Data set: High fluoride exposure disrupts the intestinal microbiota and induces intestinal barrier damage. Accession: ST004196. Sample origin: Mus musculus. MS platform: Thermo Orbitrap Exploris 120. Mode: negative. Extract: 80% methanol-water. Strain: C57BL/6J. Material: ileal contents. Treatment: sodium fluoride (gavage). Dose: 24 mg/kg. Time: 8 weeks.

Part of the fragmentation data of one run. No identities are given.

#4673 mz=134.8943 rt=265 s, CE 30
134.8657   46 / 134.8943   999 / 134.9216   7

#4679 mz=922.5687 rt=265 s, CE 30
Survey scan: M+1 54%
423.2735   23 / 496.2701   37 / 497.2741   52 / 498.2874   728 / 499.2901   51 / 514.2827   999 / 515.2863   62

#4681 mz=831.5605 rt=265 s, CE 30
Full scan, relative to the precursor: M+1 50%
407.2780   999 / 408.2818   43 / 423.2738   66

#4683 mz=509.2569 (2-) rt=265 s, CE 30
193.0349   26 / 296.6161   999 / 297.1179   302 / 297.6161   123

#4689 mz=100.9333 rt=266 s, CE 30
59.0137   5 / 73.0294   18 / 100.9333   999

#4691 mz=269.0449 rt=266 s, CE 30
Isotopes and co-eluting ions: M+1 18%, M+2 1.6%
268.9684   6 / 269.0447   999 / 269.1041   6 / 269.1212   6

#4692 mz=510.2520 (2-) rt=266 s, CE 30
193.0351   5 / 296.6163   103 / 297.1179   153 / 297.6162   192 / 298.1169   41 / 298.6157   8 / 510.2507   999

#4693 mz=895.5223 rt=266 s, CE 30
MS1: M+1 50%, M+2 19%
487.2348   999 / 488.2385   48

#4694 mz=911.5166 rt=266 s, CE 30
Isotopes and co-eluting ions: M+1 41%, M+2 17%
487.2347   999 / 488.2383   69

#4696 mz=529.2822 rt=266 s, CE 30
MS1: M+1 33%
528.2993   52 / 529.0731   6 / 529.2839   999 / 529.4953   7

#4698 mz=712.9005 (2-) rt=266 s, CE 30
296.6160   999 / 297.1177   221 / 297.6162   26

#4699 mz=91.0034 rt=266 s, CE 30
44.9981   999

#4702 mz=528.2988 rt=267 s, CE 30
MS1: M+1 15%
297.1182   5 / 528.2976   999

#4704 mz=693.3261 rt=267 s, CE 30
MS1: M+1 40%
269.0447   999 / 270.0478   27

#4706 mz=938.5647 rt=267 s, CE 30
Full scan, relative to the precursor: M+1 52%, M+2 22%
513.2707   21 / 514.2826   999 / 515.2859   72 / 529.2835   127 / 530.2863   73

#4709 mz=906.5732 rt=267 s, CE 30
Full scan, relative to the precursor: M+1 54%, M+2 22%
481.3182   23 / 487.2352   24 / 496.2714   108 / 497.2752   152 / 498.2871   999 / 499.2904   63 / 514.2828   64

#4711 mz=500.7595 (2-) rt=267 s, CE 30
296.6161   999 / 297.1179   245

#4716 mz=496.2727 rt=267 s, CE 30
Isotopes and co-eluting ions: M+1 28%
496.0812   7 / 496.1193   6 / 496.2718   999 / 496.4200   5 / 496.4634   7

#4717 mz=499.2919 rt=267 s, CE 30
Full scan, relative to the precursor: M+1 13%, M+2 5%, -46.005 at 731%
297.1179   5 / 499.2898   999

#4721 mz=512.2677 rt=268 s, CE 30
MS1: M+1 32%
56.9196   41 / 512.2661   999

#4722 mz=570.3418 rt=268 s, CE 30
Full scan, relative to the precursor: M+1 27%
122.9756   15 / 124.0074   11 / 180.0662   96 / 181.0695   13 / 464.2978   8 / 525.1993   10 / 526.3488   23 / 532.1437   16 / 534.1419   33 / 535.1488   6 / 570.3370   999

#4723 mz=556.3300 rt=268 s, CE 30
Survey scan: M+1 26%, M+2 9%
297.1178   13 / 464.2024   6 / 556.3267   999

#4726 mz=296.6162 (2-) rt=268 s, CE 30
96.9599   29 / 296.6160   999 / 496.2723   31 / 497.2747   7

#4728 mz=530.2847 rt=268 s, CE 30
58.9218   34 / 96.9601   8 / 297.1164   5 / 530.2862   999

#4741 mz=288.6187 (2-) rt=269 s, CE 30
80.9651   6 / 96.9599   40 / 288.6184   999 / 479.2654   14 / 480.2766   20 / 481.2798   6

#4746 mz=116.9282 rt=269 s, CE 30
73.0294   18 / 99.9255   15 / 116.9282   999

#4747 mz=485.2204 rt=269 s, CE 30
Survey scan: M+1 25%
53.9110   7 / 53.9145   46 / 53.9183   9 / 53.9221   20 / 61.9884   9 / 79.9573   6 / 96.9598   28 / 411.2905   7 / 439.2691   8 / 485.2204   999

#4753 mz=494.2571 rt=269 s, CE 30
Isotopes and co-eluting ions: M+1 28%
54.9184   44 / 127.8698   6 / 320.0292   9 / 494.2555   999

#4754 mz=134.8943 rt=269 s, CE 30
134.8673   33 / 134.8943   999 / 134.9217   7

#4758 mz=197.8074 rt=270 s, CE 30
160.8418   246 / 162.8387   644 / 197.8075   999

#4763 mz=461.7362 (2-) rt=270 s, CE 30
296.6161   999 / 297.1179   265 / 297.6167   26 / 423.2739   111 / 424.2778   30

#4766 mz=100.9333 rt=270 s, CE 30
59.0137   6 / 73.0294   19 / 100.9333   999

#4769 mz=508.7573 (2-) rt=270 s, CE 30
113.0242   50 / 175.0243   23 / 296.6161   999 / 297.1177   247 / 297.6165   33 / 333.2061   50 / 464.3003   119 / 465.3045   27

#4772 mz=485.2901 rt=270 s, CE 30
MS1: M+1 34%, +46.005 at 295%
53.9145   17 / 53.9184   10 / 53.9221   44 / 61.9883   5 / 96.9598   16 / 423.2896   7 / 439.2792   7 / 441.3021   8 / 485.2885   999

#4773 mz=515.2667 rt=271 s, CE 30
57.1436   315 / 57.2551   999

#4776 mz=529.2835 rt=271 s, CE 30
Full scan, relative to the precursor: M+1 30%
96.9597   7 / 200.8586   8 / 296.1102   6 / 297.1178   96 / 529.2836   999

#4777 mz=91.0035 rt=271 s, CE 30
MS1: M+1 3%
44.9981   999

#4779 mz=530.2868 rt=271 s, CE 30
58.9216   35 / 59.0340   16 / 96.9600   11 / 297.1179   437 / 298.1167   40 / 530.2861   999

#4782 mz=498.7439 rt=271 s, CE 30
297.1176   446 / 455.2796   999

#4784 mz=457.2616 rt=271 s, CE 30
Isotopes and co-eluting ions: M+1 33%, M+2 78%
80.9651   6 / 96.9600   5 / 113.0238   6 / 421.2586   7 / 457.2613   999
